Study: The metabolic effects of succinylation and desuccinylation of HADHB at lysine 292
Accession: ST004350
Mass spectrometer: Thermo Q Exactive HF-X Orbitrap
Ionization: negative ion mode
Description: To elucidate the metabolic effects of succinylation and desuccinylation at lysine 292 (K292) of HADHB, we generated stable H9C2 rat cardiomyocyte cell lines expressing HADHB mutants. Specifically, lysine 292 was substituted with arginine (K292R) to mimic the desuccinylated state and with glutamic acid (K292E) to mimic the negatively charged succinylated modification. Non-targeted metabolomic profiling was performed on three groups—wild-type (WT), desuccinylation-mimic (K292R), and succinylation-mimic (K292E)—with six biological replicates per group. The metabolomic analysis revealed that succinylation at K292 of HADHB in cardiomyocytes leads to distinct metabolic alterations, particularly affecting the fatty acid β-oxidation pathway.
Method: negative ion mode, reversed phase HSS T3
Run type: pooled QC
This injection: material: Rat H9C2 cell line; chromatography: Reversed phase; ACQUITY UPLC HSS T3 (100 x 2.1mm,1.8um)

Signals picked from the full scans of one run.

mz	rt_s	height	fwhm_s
350.7840	43	1.8e7	13
294.8229	43	1.6e7	13
354.7790	43	1.2e7	5
392.8000	43	7.9e6	2
472.7429	43	7.9e6	3
270.8447	43	3.3e7	7
272.8416	43	3.1e7	7
274.8386	43	1.0e7	7
586.6211	43	7.1e6	13
426.7109	43	6.9e6	6
324.7612	44	2.9e7	5
502.6324	44	1.9e7	6
584.6330	44	8.0e6	13
92.9268	45	1.1e9	13
94.9241	45	7.2e8	4
268.8012	45	1.5e8	5
152.8826	45	1.4e8	6
150.8853	45	1.3e8	6
96.9209	45	1.1e8	13
270.7970	45	1.0e8	5
266.8040	45	9.5e7	5
210.8411	45	9.1e7	5
208.8440	45	6.9e7	5
326.7583	45	5.7e7	5
154.8796	45	4.6e7	6
212.8386	45	4.5e7	5
328.7554	45	4.4e7	5
272.7955	45	3.3e7	5
284.7751	45	2.9e7	4
108.9009	45	2.4e7	8
444.6746	45	2.1e7	5
330.7541	45	2.0e7	5
286.7719	45	1.8e7	5
110.8981	45	1.8e7	7
558.5953	45	1.6e7	5
446.6701	45	1.5e7	5
282.7764	45	1.5e7	5
500.6355	45	1.3e7	5
342.7326	45	1.2e7	5
388.7124	45	1.2e7	6
